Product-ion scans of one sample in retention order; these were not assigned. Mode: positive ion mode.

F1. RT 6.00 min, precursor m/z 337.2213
WEAK, ≤ 5 % at m/z 123.0843, 181.0952, 253.2102, 261.2567.
MEDIUM, 5–25 % at m/z 195.1186, 235.0338, 263.1932, 277.1532, 292.2811, 301.3311, 305.2982.
STRONG, > 25 % at m/z 279.1731, 319.3517, 320.2587.

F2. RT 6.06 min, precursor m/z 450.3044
WEAK, ≤ 5 % at m/z 330.3236, 366.0825, 374.2907.
MEDIUM, 5–25 % at m/z 387.2232, 390.2522, 391.4076, 393.2117, 406.3376, 415.3578, 418.3772, 433.3289.
STRONG, > 25 % at m/z 392.3196, 394.0862, 432.2270.

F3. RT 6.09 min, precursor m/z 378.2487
WEAK, ≤ 5 % at m/z 277.1558, 304.2004, 316.2011.
MEDIUM, 5–25 % at m/z 332.2327.
STRONG, > 25 % at m/z 292.2008, 360.2270.

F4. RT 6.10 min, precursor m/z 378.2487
WEAK, ≤ 5 % at m/z 293.0174, 304.1030, 316.1836, 320.2633, 332.2609.
STRONG, > 25 % at m/z 292.1542, 360.2377, 361.1618.

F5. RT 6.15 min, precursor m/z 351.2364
MEDIUM, 5–25 % at m/z 151.1233, 219.1336, 221.1463, 237.1367, 250.1584, 251.1289, 263.2923, 277.2508, 305.2208, 306.9511.
STRONG, > 25 % at m/z 291.1835, 293.2358, 333.2481, 334.3324.

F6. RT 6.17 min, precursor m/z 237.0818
WEAK, ≤ 5 % at m/z 123.0092, 163.1395, 177.1457, 181.0755, 191.0959, 201.1181, 209.1515, 219.9559.
MEDIUM, 5–25 % at m/z 115.0035, 179.0458.
STRONG, > 25 % at m/z 194.9659, 219.1128.

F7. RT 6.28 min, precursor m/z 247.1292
MEDIUM, 5–25 % at m/z 125.0458, 135.0392, 151.0938, 163.0352, 173.1257, 187.0337, 189.0377, 191.1209, 201.0602, 203.0796, 205.1517.
STRONG, > 25 % at m/z 148.9662, 219.0743, 229.0852.

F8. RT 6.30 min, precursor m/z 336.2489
WEAK, ≤ 5 % at m/z 234.1541, 276.2444, 304.3133.
MEDIUM, 5–25 % at m/z 168.9984, 170.1735, 262.2810, 277.2705, 278.2568, 290.2427, 292.2305, 308.2370.
STRONG, > 25 % at m/z 252.1122, 318.2304, 319.2762.

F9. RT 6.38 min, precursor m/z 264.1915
MEDIUM, 5–25 % at m/z 148.9906, 150.0345, 156.0616, 166.0425, 190.0925, 206.1819, 218.1843, 219.2106, 229.0811, 236.0061, 245.2503.
STRONG, > 25 % at m/z 232.1302, 246.1325, 247.1266.

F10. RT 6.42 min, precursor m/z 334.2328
WEAK, ≤ 5 % at m/z 224.0811, 249.0266, 252.2242, 276.2190, 288.2014, 291.1430, 298.2440, 302.1633, 306.3055, 315.2325.
MEDIUM, 5–25 % at m/z 250.0511, 317.1942.
STRONG, > 25 % at m/z 316.1813, 334.2296.

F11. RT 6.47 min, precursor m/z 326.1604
MEDIUM, 5–25 % at m/z 208.1113, 219.0550, 225.1051, 265.9868, 273.3111, 280.2782, 281.2415, 290.2429, 291.2237, 294.2371, 307.2647.
STRONG, > 25 % at m/z 243.1907, 308.1826, 309.2040.

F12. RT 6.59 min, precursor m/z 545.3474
MEDIUM, 5–25 % at m/z 237.0587, 295.1852, 411.4905, 469.4265, 510.2217, 517.5775.
STRONG, > 25 % at m/z 353.2950, 369.2657, 429.2253, 471.3165, 485.3004, 487.3800, 527.3566, 528.3252.

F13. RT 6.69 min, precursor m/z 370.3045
MEDIUM, 5–25 % at m/z 195.0738, 239.1376, 294.2719, 296.2107, 310.1748, 311.1192, 312.2707, 329.0490, 335.2788, 338.3132.
STRONG, > 25 % at m/z 286.0984, 334.2266, 352.2584, 353.2241.

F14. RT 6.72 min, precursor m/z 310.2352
WEAK, ≤ 5 % at m/z 95.0850, 121.1004, 125.0955, 163.1115, 177.1266, 229.1940, 265.2160.
MEDIUM, 5–25 % at m/z 247.2048, 250.1768, 257.1893, 292.2260.
STRONG, > 25 % at m/z 275.1996, 293.2101, 310.2340.

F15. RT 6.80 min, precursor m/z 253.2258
WEAK, ≤ 5 % at m/z 149.0850, 153.0597, 175.1030, 177.0811, 197.1382.
MEDIUM, 5–25 % at m/z 123.1181, 193.0870, 195.0962, 207.0943, 211.1227, 217.1433, 225.1760, 236.1453.
STRONG, > 25 % at m/z 235.1689.

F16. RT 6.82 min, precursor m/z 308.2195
WEAK, ≤ 5 % at m/z 140.1428, 165.0905, 170.1166, 175.1111, 179.1060, 193.1216, 207.1373, 245.1891, 263.1991, 266.9892, 290.2095.
MEDIUM, 5–25 % at m/z 273.1838.
STRONG, > 25 % at m/z 291.1944, 308.2189.

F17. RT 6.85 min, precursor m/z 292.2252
MEDIUM, 5–25 % at m/z 137.0956, 149.0955, 151.1112, 156.1013, 159.1162, 163.1110, 170.1169, 177.1266, 191.1426, 194.1533, 247.2047, 257.1891, 274.2155.
STRONG, > 25 % at m/z 275.1996.

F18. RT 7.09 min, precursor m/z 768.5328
MEDIUM, 5–25 % at m/z 465.2140, 508.9352, 627.6251, 706.6674, 724.3978, 725.1838, 757.1779.
STRONG, > 25 % at m/z 361.3146, 376.3626, 393.2617, 714.7138, 738.2703, 750.5225, 751.3794.

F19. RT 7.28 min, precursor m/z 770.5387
STRONG, > 25 % at m/z 358.0428, 363.3839, 394.3381, 395.3701, 466.4218, 467.4120, 486.2079, 531.2546, 634.9812, 685.2484, 727.2807, 741.2267, 752.4192, 753.4387.

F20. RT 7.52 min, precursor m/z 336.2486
WEAK, ≤ 5 % at m/z 206.1649, 224.1090, 276.1476, 301.2894, 304.2237, 308.2349.
MEDIUM, 5–25 % at m/z 252.1356, 319.1772.
STRONG, > 25 % at m/z 318.1829.

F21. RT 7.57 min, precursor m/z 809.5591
MEDIUM, 5–25 % at m/z 352.2501, 433.1606, 624.5509, 625.6113, 724.0419, 724.9384, 747.3314, 749.0800, 761.1008, 774.3877, 787.6315, 792.3082.
STRONG, > 25 % at m/z 434.1953, 791.4379.

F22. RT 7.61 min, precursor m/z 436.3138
WEAK, ≤ 5 % at m/z 338.1399, 351.0790, 392.4483, 395.2233, 404.4253, 405.2686.
MEDIUM, 5–25 % at m/z 378.3466, 379.3801, 393.1109, 400.3481.
STRONG, > 25 % at m/z 376.2951, 377.2464, 418.1983, 419.3144.

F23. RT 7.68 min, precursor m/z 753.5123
WEAK, ≤ 5 % at m/z 122.8340, 329.0599, 454.4863.
STRONG, > 25 % at m/z 376.2578, 377.2610, 378.2638.

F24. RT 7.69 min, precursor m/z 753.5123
STRONG, > 25 % at m/z 376.2431, 377.2343, 378.2296.

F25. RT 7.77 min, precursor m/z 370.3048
WEAK, ≤ 5 % at m/z 127.0570, 177.7845, 194.1137, 209.1882, 227.0042, 229.0976, 260.1339, 284.8487, 331.3870.
MEDIUM, 5–25 % at m/z 128.9525, 332.2204.
STRONG, > 25 % at m/z 334.2340.

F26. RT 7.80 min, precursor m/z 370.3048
WEAK, ≤ 5 % at m/z 314.1958.
MEDIUM, 5–25 % at m/z 220.1980, 236.1925, 239.2347, 254.1779, 294.2110, 310.2781, 312.2547, 329.1266, 332.1690, 335.3727.
STRONG, > 25 % at m/z 334.2547, 352.2709, 353.1990.

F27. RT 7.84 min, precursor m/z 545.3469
MEDIUM, 5–25 % at m/z 369.3761, 371.4000, 377.4009, 460.0847, 461.2119, 471.5261, 485.2318, 488.4336, 501.2382.
STRONG, > 25 % at m/z 170.1172, 376.3020, 487.2797, 527.3601, 528.2183.

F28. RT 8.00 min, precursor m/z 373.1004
MEDIUM, 5–25 % at m/z 235.0548, 271.0409, 334.2898, 335.3427, 337.3151, 357.0862.
STRONG, > 25 % at m/z 283.2751, 288.1103, 291.2452, 313.1792, 327.1584, 329.2173, 355.2451, 356.1613.

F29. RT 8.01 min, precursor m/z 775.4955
WEAK, ≤ 5 % at m/z 382.2070.
STRONG, > 25 % at m/z 398.2398, 399.2428, 400.2454.

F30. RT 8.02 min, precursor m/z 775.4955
STRONG, > 25 % at m/z 398.3004, 399.2903, 400.2988.

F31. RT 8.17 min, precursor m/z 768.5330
WEAK, ≤ 5 % at m/z 341.0713, 398.3992, 473.5242, 485.3041, 525.2209, 593.9191, 710.0963, 743.0121.
MEDIUM, 5–25 % at m/z 392.4321, 614.3390.
STRONG, > 25 % at m/z 376.3411, 393.3948, 750.2957, 751.5993.

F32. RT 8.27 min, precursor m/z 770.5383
MEDIUM, 5–25 % at m/z 711.0764.
STRONG, > 25 % at m/z 377.3161, 395.3195, 398.3185, 539.2017, 689.1617, 698.5441, 709.6359, 726.4584, 734.6313, 739.5610, 752.0637, 752.8068, 753.6064.

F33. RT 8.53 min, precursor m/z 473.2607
MEDIUM, 5–25 % at m/z 98.1254, 315.1889, 341.3586, 376.3625, 385.1096, 389.0524, 413.1930, 414.3351, 415.2048, 457.0712.
STRONG, > 25 % at m/z 374.3457, 417.3387, 455.2246, 456.2119.

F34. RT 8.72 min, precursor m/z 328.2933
STRONG, > 25 % at m/z 98.9840, 105.0323, 106.0360, 179.1030, 180.1070, 205.0844, 206.0886, 226.8837, 240.1647, 256.1977, 274.2081, 310.1513, 311.2383, 322.7628.

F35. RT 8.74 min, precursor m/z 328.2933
MEDIUM, 5–25 % at m/z 180.0250, 205.1393, 206.1264, 230.1683, 240.2246, 251.0689, 255.1702, 256.2154, 268.1917, 292.2012, 293.1616.
STRONG, > 25 % at m/z 252.9684, 310.2265, 311.2307.

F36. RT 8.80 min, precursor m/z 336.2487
WEAK, ≤ 5 % at m/z 123.0836, 194.0795, 208.1382, 222.1449, 236.1417, 276.2110, 277.2639, 280.2423, 300.1725.
MEDIUM, 5–25 % at m/z 224.1724, 252.0720, 319.2720.
STRONG, > 25 % at m/z 318.1680.

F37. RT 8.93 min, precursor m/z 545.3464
MEDIUM, 5–25 % at m/z 315.1722, 355.3092, 377.3209, 429.3620, 462.8482, 469.4134, 487.5268, 501.2012, 510.2970.
STRONG, > 25 % at m/z 460.0370, 471.3999, 485.4203, 527.4180, 528.3805.

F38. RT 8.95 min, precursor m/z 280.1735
WEAK, ≤ 5 % at m/z 149.0240, 165.1486, 179.0575, 184.0483, 224.2067, 244.1782, 261.3040.
MEDIUM, 5–25 % at m/z 88.9509, 150.8801, 207.0296, 262.2288.
STRONG, > 25 % at m/z 144.9624, 245.1508, 263.1608.

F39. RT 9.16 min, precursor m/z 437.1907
MEDIUM, 5–25 % at m/z 227.2305, 228.1618, 323.0356, 336.2123, 353.1896, 379.2535, 391.2397, 392.3761, 401.1286, 409.4199.
STRONG, > 25 % at m/z 210.0907, 377.2854, 419.3028, 420.2941.

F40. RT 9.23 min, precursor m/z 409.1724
MEDIUM, 5–25 % at m/z 185.1111, 255.2157, 327.2321, 351.2822, 363.4063, 373.3747, 374.4256, 381.3210, 390.4015.
STRONG, > 25 % at m/z 336.2634, 349.3380, 391.3073, 392.3398, 394.3263.

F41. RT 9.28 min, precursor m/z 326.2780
MEDIUM, 5–25 % at m/z 106.0093, 129.9372, 172.2154, 262.2239, 290.2163, 299.0900, 299.9543.
STRONG, > 25 % at m/z 105.0327, 164.9205, 266.0078, 266.9892, 308.2571, 309.2033.

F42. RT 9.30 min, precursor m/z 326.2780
MEDIUM, 5–25 % at m/z 149.0481, 167.1046, 206.0808, 239.2931, 254.2521, 266.1257, 267.1404, 280.3390, 290.3526, 291.2580.
STRONG, > 25 % at m/z 205.0736, 250.9370, 308.2812, 309.2290.

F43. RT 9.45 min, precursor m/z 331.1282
WEAK, ≤ 5 % at m/z 209.0470, 314.1657.
MEDIUM, 5–25 % at m/z 83.0034, 180.9969, 227.0313, 247.1081, 253.0048, 255.0096, 271.2876, 312.2937.
STRONG, > 25 % at m/z 174.9629, 231.0338, 275.0962, 313.1941.

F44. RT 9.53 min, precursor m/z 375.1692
STRONG, > 25 % at m/z 263.0458, 319.1081, 375.1709.

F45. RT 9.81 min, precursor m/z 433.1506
WEAK, ≤ 5 % at m/z 158.9874, 226.9684, 271.1476, 387.2477, 388.3182, 415.3004, 416.3304.
MEDIUM, 5–25 % at m/z 215.0652, 222.9760, 244.9386, 335.1859.
STRONG, > 25 % at m/z 279.0877, 320.9806, 377.0727.

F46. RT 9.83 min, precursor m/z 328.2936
MEDIUM, 5–25 % at m/z 91.0536, 106.0361, 121.0279, 122.0313, 172.0476, 205.0853, 206.0889, 226.8849, 249.0901.
STRONG, > 25 % at m/z 105.0331, 149.0592, 150.0625, 171.0433, 250.0936.

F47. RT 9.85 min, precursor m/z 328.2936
MEDIUM, 5–25 % at m/z 105.0403, 175.0558, 202.2067, 205.1377, 206.2023, 250.0877, 251.0329, 253.0833, 256.2205, 292.2996.
STRONG, > 25 % at m/z 149.1138, 150.1029, 310.2302, 311.1826.

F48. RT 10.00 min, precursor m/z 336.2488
WEAK, ≤ 5 % at m/z 165.0493, 272.2070, 280.2719.
MEDIUM, 5–25 % at m/z 124.1046, 166.1136, 180.0302, 194.1328, 208.0564, 278.2848, 300.1880, 301.2330, 303.0079.
STRONG, > 25 % at m/z 318.3008, 319.2910.

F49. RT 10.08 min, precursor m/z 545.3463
MEDIUM, 5–25 % at m/z 300.2890, 468.3110.
STRONG, > 25 % at m/z 249.9655, 446.2439, 460.9927, 469.4068, 483.5169, 485.3240, 486.6796, 487.4406, 501.2600, 511.3244, 527.1660, 528.2299.

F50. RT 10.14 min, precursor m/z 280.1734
WEAK, ≤ 5 % at m/z 89.0111, 149.0652, 151.0809, 156.0829, 165.0811, 170.0829, 179.1068, 184.1158, 244.1898, 261.1599.
MEDIUM, 5–25 % at m/z 144.9626, 262.2235.
STRONG, > 25 % at m/z 245.1864, 263.1914.

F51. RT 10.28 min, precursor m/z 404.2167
MEDIUM, 5–25 % at m/z 284.3002, 319.1863, 320.0453, 348.2876, 349.1451, 357.4195, 358.3621, 369.2558, 376.4475, 385.4322.
STRONG, > 25 % at m/z 318.3306, 332.3276, 386.3306, 387.3180.

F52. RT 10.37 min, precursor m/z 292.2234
WEAK, ≤ 5 % at m/z 142.0692, 149.0148, 159.0995, 194.1595, 208.1242, 233.1747, 239.1619.
MEDIUM, 5–25 % at m/z 155.9798, 166.0540, 170.0927, 257.1572.
STRONG, > 25 % at m/z 274.1642, 275.1866.

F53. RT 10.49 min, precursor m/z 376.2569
MEDIUM, 5–25 % at m/z 209.1472, 274.2476, 275.2483, 291.2305, 292.2077, 294.2562, 306.1143, 318.2326, 319.2363, 359.2898.
STRONG, > 25 % at m/z 293.2005, 302.2125, 320.1700, 358.3127.

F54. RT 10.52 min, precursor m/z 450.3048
WEAK, ≤ 5 % at m/z 351.0008, 365.9906, 393.1100, 407.2099, 415.3826, 418.3280, 422.3327.
MEDIUM, 5–25 % at m/z 365.1976, 390.2624, 394.0536, 432.2729, 433.3557.
STRONG, > 25 % at m/z 392.2503.

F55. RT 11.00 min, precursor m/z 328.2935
WEAK, ≤ 5 % at m/z 205.0957, 207.1424, 252.1024, 268.1292, 269.1381, 293.3359.
MEDIUM, 5–25 % at m/z 206.0803, 208.2473, 251.0647, 252.9918, 311.2251.
STRONG, > 25 % at m/z 209.0540, 292.2501, 310.2308.

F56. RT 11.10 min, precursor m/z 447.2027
WEAK, ≤ 5 % at m/z 99.0416, 335.2272, 354.0848.
MEDIUM, 5–25 % at m/z 141.0380, 289.1526, 297.0237, 300.3546, 307.1775, 392.2362, 429.2614, 430.4212, 431.1731.
STRONG, > 25 % at m/z 353.2007, 391.1371.

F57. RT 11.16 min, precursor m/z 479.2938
MEDIUM, 5–25 % at m/z 263.2675, 308.3033, 318.3480, 361.2978, 391.3489, 392.4239, 421.3632, 433.4391, 434.4395, 435.2932, 443.4324.
STRONG, > 25 % at m/z 419.2756, 461.4209, 462.2924.

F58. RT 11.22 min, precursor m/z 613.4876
MEDIUM, 5–25 % at m/z 356.0491, 357.1472, 358.1710, 451.2139, 474.4630, 531.2736, 539.4609, 553.3724, 554.2652, 556.4796, 590.9907.
STRONG, > 25 % at m/z 318.1925, 595.5159, 596.3962.

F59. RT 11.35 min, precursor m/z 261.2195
WEAK, ≤ 5 % at m/z 153.0743, 159.0817, 175.1244.
MEDIUM, 5–25 % at m/z 121.0522, 135.0536, 147.0901, 149.0932, 161.1080, 163.1071, 173.1091, 177.1102, 187.1262, 233.2014.
STRONG, > 25 % at m/z 243.2185.

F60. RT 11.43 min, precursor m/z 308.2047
MEDIUM, 5–25 % at m/z 95.0843, 224.9776, 246.8336, 276.2323, 290.1725, 290.2076.
STRONG, > 25 % at m/z 207.1121, 224.1388, 266.9881, 291.1938, 291.2304.

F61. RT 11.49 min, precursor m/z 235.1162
MEDIUM, 5–25 % at m/z 97.0635, 113.0191, 135.0098, 136.9807, 149.0102, 151.0179, 161.0628, 175.0994, 179.0610, 189.1451, 193.0167, 207.1151.
STRONG, > 25 % at m/z 165.0235, 217.1271.

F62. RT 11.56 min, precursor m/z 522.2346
WEAK, ≤ 5 % at m/z 316.2836, 318.3242, 349.2299, 410.3257, 446.2509, 449.8370, 490.4510.
MEDIUM, 5–25 % at m/z 462.1776, 466.1801, 477.9287, 503.4217.
STRONG, > 25 % at m/z 449.0655, 504.4698, 505.2545.

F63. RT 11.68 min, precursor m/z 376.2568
MEDIUM, 5–25 % at m/z 209.0273, 275.2213, 292.2605, 294.2775, 303.3248, 306.2638, 316.2003, 319.1769, 320.1509.
STRONG, > 25 % at m/z 293.1503, 302.1643, 318.2902, 358.2232, 359.2113.

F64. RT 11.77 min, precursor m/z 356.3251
MEDIUM, 5–25 % at m/z 189.1969, 190.1255, 192.1338, 234.1739, 256.2606, 258.2076, 268.0925, 296.3550, 300.2074, 320.2916, 322.2392.
STRONG, > 25 % at m/z 318.3500, 338.2648, 356.3274.

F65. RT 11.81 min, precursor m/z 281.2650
WEAK, ≤ 5 % at m/z 135.1228, 142.1259, 149.0997, 151.0822, 165.1259, 170.0980, 179.1419, 184.1246, 221.1848, 262.3146.
STRONG, > 25 % at m/z 245.1861, 246.2047, 263.2218, 264.2155.

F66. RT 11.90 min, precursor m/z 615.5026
MEDIUM, 5–25 % at m/z 319.2257, 477.4881, 502.4785, 503.6135, 530.3825, 531.3152, 542.5983, 555.4603, 556.9229, 579.2222, 598.4963.
STRONG, > 25 % at m/z 318.1619, 320.2806, 597.4667.

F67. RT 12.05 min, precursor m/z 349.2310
MEDIUM, 5–25 % at m/z 163.1194, 175.1665, 199.1956, 209.1865, 289.2552, 291.2221, 302.7140, 305.2530, 307.2979, 313.3674, 321.3132, 332.3474.
STRONG, > 25 % at m/z 293.0266, 331.2556.

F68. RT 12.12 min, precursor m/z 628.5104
WEAK, ≤ 5 % at m/z 377.2249, 490.4690.
MEDIUM, 5–25 % at m/z 140.0321, 474.4553, 489.4243, 515.6658, 517.4455.
STRONG, > 25 % at m/z 516.4478.

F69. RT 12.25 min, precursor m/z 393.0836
WEAK, ≤ 5 % at m/z 307.2126, 309.2170.
MEDIUM, 5–25 % at m/z 308.2195, 375.2844, 376.2974.
STRONG, > 25 % at m/z 337.0492, 374.2876.

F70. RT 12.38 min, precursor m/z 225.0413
MEDIUM, 5–25 % at m/z 97.1171, 109.1273, 123.0841, 127.0042, 137.0350, 151.0773, 165.1412, 169.1555, 190.1973.
STRONG, > 25 % at m/z 179.1763, 189.1312, 207.1454, 208.1564, 209.0056.

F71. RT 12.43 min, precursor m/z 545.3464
MEDIUM, 5–25 % at m/z 249.8785.
STRONG, > 25 % at m/z 263.1862, 339.2537, 363.1995, 446.2294, 460.1721, 463.2537, 485.2984, 487.3968, 489.1953, 514.2860, 515.4836, 527.3752, 528.4396.

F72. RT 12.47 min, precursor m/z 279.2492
MEDIUM, 5–25 % at m/z 95.0371, 109.0681, 123.0616, 147.0846, 149.0323, 163.1058, 165.0957, 205.0412, 209.1219, 233.2019, 244.2247.
STRONG, > 25 % at m/z 243.1871, 261.2426, 262.2118.

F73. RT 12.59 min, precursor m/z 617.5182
MEDIUM, 5–25 % at m/z 437.3784, 477.1375, 488.4371, 532.1956, 533.2858, 545.5539, 557.2781, 559.4913, 574.0740, 581.7079, 582.6022, 599.4297.
STRONG, > 25 % at m/z 320.3065, 600.3348.

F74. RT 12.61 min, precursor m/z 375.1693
STRONG, > 25 % at m/z 263.0459, 319.1082, 375.1708.

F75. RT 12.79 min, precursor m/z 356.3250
WEAK, ≤ 5 % at m/z 141.8983, 178.0950, 306.8514, 310.1873, 320.3456, 338.2991.
MEDIUM, 5–25 % at m/z 128.9528, 149.0589, 150.0619, 233.1161, 234.1196, 282.1327, 320.2436.
STRONG, > 25 % at m/z 318.2388.

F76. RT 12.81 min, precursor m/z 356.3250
MEDIUM, 5–25 % at m/z 233.1236, 238.2405, 256.1594, 282.0284, 284.2679, 292.1393, 297.0398, 300.2061, 310.2221, 320.2975.
STRONG, > 25 % at m/z 234.0705, 318.2050, 338.2079, 339.2070.

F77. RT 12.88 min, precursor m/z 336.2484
WEAK, ≤ 5 % at m/z 165.1102, 219.1516, 236.1335, 248.1702, 262.1773, 276.2001, 291.2617, 336.2498.
MEDIUM, 5–25 % at m/z 194.1016, 208.0776, 234.1160, 319.2288.
STRONG, > 25 % at m/z 220.0789, 318.2400.

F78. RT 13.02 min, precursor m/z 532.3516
WEAK, ≤ 5 % at m/z 487.2955.
MEDIUM, 5–25 % at m/z 319.1080.
STRONG, > 25 % at m/z 375.1705, 431.2324.

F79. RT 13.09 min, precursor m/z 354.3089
WEAK, ≤ 5 % at m/z 232.1277, 233.1754, 256.3186, 267.1567, 282.3199, 295.2606, 298.1537, 301.2819.
MEDIUM, 5–25 % at m/z 296.3475.
STRONG, > 25 % at m/z 103.0770, 175.0399, 318.2738, 336.3605, 337.3847.

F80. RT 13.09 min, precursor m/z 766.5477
WEAK, ≤ 5 % at m/z 280.2623, 319.1081.
MEDIUM, 5–25 % at m/z 487.2955.
STRONG, > 25 % at m/z 375.1707, 431.2327.

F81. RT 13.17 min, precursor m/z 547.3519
MEDIUM, 5–25 % at m/z 250.0950, 352.8797, 357.2814, 362.4408, 432.3166, 475.6721, 489.3848, 503.3831, 512.4702, 538.5817.
STRONG, > 25 % at m/z 487.3835, 488.4954, 529.3995, 530.4682.

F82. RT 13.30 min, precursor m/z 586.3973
MEDIUM, 5–25 % at m/z 194.9804, 299.0783, 362.3602, 484.5025, 527.5897, 550.3946, 551.3613, 570.5095, 577.7725.
STRONG, > 25 % at m/z 487.2222, 526.4478, 539.3726, 568.4172, 569.3506.

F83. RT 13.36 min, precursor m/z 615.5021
WEAK, ≤ 5 % at m/z 474.4097, 502.6935, 530.3904, 533.3665, 541.1114, 555.2563, 599.4687.
MEDIUM, 5–25 % at m/z 319.2866, 320.2714, 475.5525, 597.4953, 598.5333.
STRONG, > 25 % at m/z 318.1983, 531.3069.

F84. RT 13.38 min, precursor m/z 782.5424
WEAK, ≤ 5 % at m/z 243.2174, 261.2833, 278.2480, 485.1329, 697.4233, 723.4062, 726.5753, 764.0263, 765.5853.
MEDIUM, 5–25 % at m/z 279.2960, 431.2410, 487.3741, 764.7507.
STRONG, > 25 % at m/z 296.2159.

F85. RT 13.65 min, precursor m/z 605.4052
WEAK, ≤ 5 % at m/z 265.2825, 267.3320, 545.4467, 587.4254, 588.4071.
MEDIUM, 5–25 % at m/z 509.3265, 546.4565.
STRONG, > 25 % at m/z 547.4261.

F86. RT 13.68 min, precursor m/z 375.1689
STRONG, > 25 % at m/z 263.0459, 319.1082, 375.1708.

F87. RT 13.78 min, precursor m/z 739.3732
MEDIUM, 5–25 % at m/z 253.0981, 424.2757, 531.5067, 641.6185, 703.5596, 704.5746, 714.3568, 718.2618.
STRONG, > 25 % at m/z 442.2463, 545.4683, 679.3821, 681.4865, 721.4525, 722.5752.

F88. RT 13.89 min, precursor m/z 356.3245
STRONG, > 25 % at m/z 95.0283, 177.9314, 234.1188, 330.9254, 353.3827.

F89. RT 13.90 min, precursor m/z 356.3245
MEDIUM, 5–25 % at m/z 233.0981, 234.0429, 235.0553, 255.2363, 283.1591, 296.3518, 298.3031, 313.1977, 314.2270, 318.1728, 320.3165, 328.1378, 339.3522.
STRONG, > 25 % at m/z 338.2564.

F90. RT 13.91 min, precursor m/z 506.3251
WEAK, ≤ 5 % at m/z 164.9202, 257.8372, 342.2381, 431.2243.
MEDIUM, 5–25 % at m/z 128.9530, 184.0726, 375.1713.
STRONG, > 25 % at m/z 376.1736, 377.1763, 432.2354, 433.2389, 489.3015.

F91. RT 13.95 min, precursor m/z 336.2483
MEDIUM, 5–25 % at m/z 80.9823, 151.0762, 164.0521, 166.0923, 180.1176, 182.1024, 208.1684, 220.1198, 291.2776, 319.2833.
STRONG, > 25 % at m/z 165.0694, 194.1203, 206.0976, 318.2827.

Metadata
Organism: Homo sapiens
Acquired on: LTQ Orbitrap Velos
Time: 24 hours
Treatment: icMERS-CoV infection
Material: Calu-3 2B4 cells
Method: lipidomics, positive mode
Data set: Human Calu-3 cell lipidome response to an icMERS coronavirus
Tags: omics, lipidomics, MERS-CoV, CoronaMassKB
